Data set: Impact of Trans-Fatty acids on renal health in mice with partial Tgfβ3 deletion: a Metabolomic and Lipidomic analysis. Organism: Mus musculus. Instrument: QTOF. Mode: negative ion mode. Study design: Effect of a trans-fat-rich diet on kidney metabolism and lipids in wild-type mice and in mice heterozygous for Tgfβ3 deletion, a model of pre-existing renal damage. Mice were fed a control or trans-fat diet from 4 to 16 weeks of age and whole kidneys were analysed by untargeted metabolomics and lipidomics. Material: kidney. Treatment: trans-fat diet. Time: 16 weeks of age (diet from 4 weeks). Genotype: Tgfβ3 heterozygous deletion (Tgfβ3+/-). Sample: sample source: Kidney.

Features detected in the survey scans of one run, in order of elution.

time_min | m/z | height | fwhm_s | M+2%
32.82 | 229.916 | 9.4e2 | 11 | -
32.82 | 646.969 | 9.2e2 | 16 | -
32.82 | 340.983 | 8.7e2 | 15 | -
32.82 | 1051.939 | 8.7e2 | 13 | -
32.82 | 643.850 | 8.5e2 | 34 | -
32.84 | 129.976 | 1.9e3 | 26 | -
32.84 | 352.854 | 1.7e3 | 14 | -
32.84 | 796.960 | 1.3e3 | 26 | -
32.84 | 946.950 | 1.2e3 | 20 | -
32.86 | 1024.948 | 1.1e3 | 21 | -
32.86 | 296.989 | 8.9e2 | 16 | -
32.86 | 746.961 | 8.5e2 | 45 | -
32.87 | 840.953 | 1.3e3 | 19 | -
32.87 | 628.964 | 1.3e3 | 36 | -
32.87 | 896.953 | 1.1e3 | 51 | -
32.87 | 560.978 | 1.1e3 | 34 | -
32.87 | 443.830 | 9.3e2 | 8 | -
32.87 | 878.947 | 9.0e2 | 13 | -
32.87 | 828.951 | 9.0e2 | 43 | -
32.89 | 149.007 | 1.1e3 | 15 | -
32.89 | 574.970 | 1.0e3 | 91 | -
32.89 | 507.875 | 9.1e2 | 39 | -
32.89 | 1046.942 | 9.0e2 | 7 | -
32.89 | 233.945 | 8.4e2 | 9 | -
32.91 | 724.871 | 2.1e3 | 28 | -
32.91 | 250.145 | 1.3e3 | 33 | -
32.91 | 404.978 | 1.0e3 | 44 | -
32.91 | 846.955 | 1.0e3 | 54 | -
32.91 | 170.912 | 9.4e2 | 6 | -
32.92 | 760.968 | 9.7e2 | 38 | -
32.92 | 660.971 | 9.3e2 | 32 | -
32.92 | 91.022 | 8.7e2 | 13 | -
32.92 | 810.963 | 8.7e2 | 37 | -
32.92 | 213.015 | 8.5e2 | 16 | -
32.92 | 892.945 | 8.4e2 | 30 | -
32.94 | 656.884 | 2.8e3 | 29 | -
32.94 | 512.970 | 1.6e3 | 51 | -
32.94 | 792.859 | 1.5e3 | 26 | -
32.94 | 734.826 | 1.4e3 | 35 | -
32.94 | 802.814 | 1.3e3 | 34 | -
32.94 | 254.926 | 8.6e2 | 30 | -
32.96 | 462.971 | 1.1e3 | 13 | -
32.97 | 578.967 | 1.1e3 | 72 | -
32.97 | 876.953 | 1.0e3 | 192 | -
32.97 | 926.949 | 9.5e2 | 37 | -
32.99 | 104.955 | 1.0e3 | 34 | -
32.99 | 338.869 | 9.0e2 | 6 | -
33.01 | 530.867 | 1.6e3 | 93 | -
33.01 | 860.844 | 1.2e3 | 28 | -
33.01 | 597.856 | 1.1e3 | 24 | -
33.01 | 676.967 | 1.0e3 | 82 | -
33.01 | 393.978 | 8.5e2 | 8 | -
33.02 | 462.879 | 2.0e3 | 37 | -
33.02 | 792.953 | 1.2e3 | 669 | -
33.02 | 1095.932 | 1.1e3 | 159 | -
33.02 | 371.900 | 1.0e3 | 52 | -
33.02 | 532.866 | 1.0e3 | 30 | -
33.02 | 272.867 | 8.4e2 | 15 | -
33.06 | 188.933 | 1.2e3 | 15 | -
33.06 | 712.836 | 9.0e2 | 33 | -
33.07 | 826.956 | 1.1e3 | 79 | -
33.07 | 710.968 | 1.0e3 | 34 | -
33.07 | 670.836 | 9.2e2 | 32 | -
33.09 | 870.800 | 8.4e2 | 31 | -
33.11 | 726.964 | 1.2e3 | 74 | -
33.11 | 262.911 | 1.2e3 | 43 | -
33.11 | 466.874 | 8.7e2 | 33 | -
33.12 | 330.898 | 1.6e3 | 39 | -
33.12 | 665.841 | 1.0e3 | 33 | -
33.14 | 600.853 | 1.2e3 | 34 | -
33.14 | 602.848 | 1.1e3 | 33 | -
33.14 | 706.960 | 8.3e2 | 37 | -
33.16 | 192.929 | 3.1e3 | 32 | -
33.16 | 148.918 | 1.4e3 | 28 | -
33.16 | 668.840 | 1.1e3 | 34 | -
33.16 | 736.827 | 9.9e2 | 29 | -
33.16 | 786.838 | 9.3e2 | 33 | -
33.16 | 976.946 | 9.2e2 | 38 | -
33.17 | 396.892 | 2.9e3 | 33 | -
33.17 | 328.903 | 2.6e3 | 31 | -
33.17 | 464.878 | 1.4e3 | 30 | -
33.17 | 196.921 | 1.3e3 | 37 | -
33.19 | 776.960 | 1.5e3 | 83 | -
33.21 | 147.011 | 8.5e2 | 28 | -
33.22 | 1023.976 | 2.8e3 | 752 | -
33.24 | 542.824 | 1.0e3 | 27 | -
33.26 | 1024.948 | 9.1e2 | 22 | -
33.26 | 728.810 | 9.0e2 | 79 | -
33.27 | 201.941 | 3.0e3 | 82 | -
33.27 | 539.897 | 9.3e2 | 37 | -
33.29 | 678.798 | 9.4e2 | 27 | -
33.29 | 376.925 | 8.8e2 | 42 | -
33.32 | 160.985 | 2.1e3 | 12 | -
33.32 | 165.979 | 9.8e2 | 11 | -
33.34 | 203.973 | 1.0e3 | 32 | -
33.34 | 172.909 | 9.3e2 | 23 | -
33.37 | 340.856 | 1.1e3 | 35 | -
33.39 | 231.931 | 1.7e3 | 29 | -
33.39 | 217.952 | 1.3e3 | 25 | -
33.39 | 349.905 | 1.2e3 | 8 | -
33.39 | 219.951 | 1.1e3 | 40 | -
33.41 | 170.912 | 1.6e3 | 22 | -
33.41 | 1036.992 | 1.5e3 | 395 | -
33.41 | 540.822 | 1.2e3 | 6 | -
33.41 | 141.890 | 1.0e3 | 85 | -
33.41 | 476.831 | 9.7e2 | 28 | -
33.41 | 474.834 | 9.3e2 | 15 | -
33.41 | 676.796 | 9.0e2 | 29 | -
33.41 | 96.939 | 8.8e2 | 13 | -
33.42 | 144.897 | 2.9e3 | 93 | -
33.42 | 335.862 | 2.6e3 | 10 | -
33.42 | 324.883 | 2.0e3 | 16 | -
33.42 | 144.943 | 1.9e3 | 19 | -
33.42 | 472.835 | 1.5e3 | 10 | -
33.42 | 187.942 | 1.5e3 | 41 | -
33.42 | 188.947 | 1.5e3 | 14 | -
33.42 | 660.822 | 1.4e3 | 29 | -
33.42 | 471.837 | 1.3e3 | 13 | -
33.42 | 163.978 | 1.2e3 | 32 | -
33.42 | 173.909 | 1.1e3 | 39 | -
33.42 | 756.957 | 9.6e2 | 22 | -
33.42 | 526.852 | 9.3e2 | 20 | -
33.42 | 539.823 | 9.1e2 | 10 | -
33.42 | 512.873 | 8.5e2 | 6 | -
33.44 | 336.860 | 3.0e3 | 7 | -
33.44 | 142.944 | 2.5e3 | 54 | -
33.44 | 140.900 | 2.4e3 | 41 | -
33.44 | 440.888 | 2.3e3 | 11 | -
33.44 | 142.896 | 2.2e3 | 41 | -
33.44 | 148.901 | 2.0e3 | 12 | -
33.44 | 138.907 | 2.0e3 | 11 | -
33.44 | 524.849 | 1.4e3 | 24 | -
33.44 | 334.866 | 1.3e3 | 8 | -
33.44 | 592.836 | 1.3e3 | 23 | -
33.46 | 303.912 | 2.6e3 | 9 | -
33.46 | 70.999 | 2.4e3 | 10 | -
33.46 | 456.860 | 2.2e3 | 13 | -
33.46 | 508.875 | 1.8e3 | 12 | -
33.46 | 638.831 | 1.5e3 | 5 | -
33.46 | 356.924 | 1.4e3 | 11 | -
33.46 | 576.861 | 1.3e3 | 18 | -
33.46 | 654.805 | 1.3e3 | 8 | -
33.46 | 602.794 | 1.2e3 | 7 | -
33.46 | 118.980 | 1.2e3 | 22 | -
33.46 | 222.950 | 1.2e3 | 64 | -
33.46 | 274.958 | 1.1e3 | 7 | -
33.46 | 273.961 | 1.0e3 | 4 | -
33.46 | 392.882 | 1.0e3 | 11 | -
33.46 | 534.806 | 9.3e2 | 7 | -
33.47 | 136.863 | 3.0e3 | 9 | -
33.47 | 160.990 | 3.0e3 | 100 | -
33.47 | 388.874 | 2.9e3 | 9 | -
33.47 | 306.912 | 2.6e3 | 9 | -
33.47 | 86.977 | 2.5e3 | 7 | -
33.47 | 276.896 | 2.3e3 | 8 | -
33.47 | 272.960 | 2.2e3 | 9 | -
33.47 | 502.857 | 2.1e3 | 9 | -
33.47 | 177.957 | 2.1e3 | 677 | -
33.47 | 570.844 | 2.0e3 | 6 | -
33.47 | 586.819 | 1.9e3 | 6 | -
33.47 | 518.832 | 1.7e3 | 7 | -
33.47 | 1004.958 | 1.4e3 | 41 | -
33.47 | 387.879 | 1.4e3 | 8 | -
33.47 | 466.823 | 1.4e3 | 8 | -
33.47 | 580.803 | 1.3e3 | 5 | -
33.47 | 517.837 | 1.3e3 | 4 | -
33.47 | 1165.985 | 1.3e3 | 23 | -
33.47 | 1072.927 | 1.2e3 | 61 | -
33.47 | 318.894 | 1.2e3 | 8 | -
33.47 | 486.882 | 1.1e3 | 6 | -
33.47 | 585.822 | 1.1e3 | 4 | -
33.47 | 632.814 | 1.0e3 | 4 | -
33.47 | 648.792 | 1.0e3 | 4 | -
33.47 | 1122.925 | 9.9e2 | 44 | -
33.47 | 390.875 | 9.5e2 | 10 | -
33.47 | 722.792 | 9.5e2 | 6 | -
33.49 | 90.905 | 3.0e3 | 19 | -
33.49 | 418.894 | 3.0e3 | 6 | -
33.49 | 800.955 | 2.7e3 | 65 | -
33.49 | 450.845 | 2.7e3 | 7 | -
33.49 | 94.917 | 2.6e3 | 11 | -
33.49 | 308.907 | 2.4e3 | 8 | -
33.49 | 275.903 | 2.3e3 | 11 | -
33.49 | 449.848 | 2.1e3 | 6 | -
33.49 | 309.860 | 1.8e3 | 9 | -
33.49 | 262.936 | 1.7e3 | 9 | -
33.49 | 1115.989 | 1.5e3 | 13 | -
33.49 | 232.892 | 1.5e3 | 11 | -
33.49 | 296.882 | 1.4e3 | 7 | -
33.49 | 179.903 | 1.3e3 | 20 | -
33.49 | 104.964 | 1.1e3 | 6 | -
33.49 | 452.847 | 1.1e3 | 4 | -
33.49 | 256.894 | 1.0e3 | 19 | -
33.51 | 117.000 | 2.9e3 | 13 | -
33.51 | 172.868 | 2.6e3 | 14 | -
33.51 | 178.951 | 2.6e3 | 6 | -
33.51 | 186.934 | 2.1e3 | 52 | -
33.51 | 122.932 | 2.1e3 | 17 | -
33.51 | 182.897 | 2.0e3 | 23 | -
33.51 | 207.968 | 2.0e3 | 254 | -
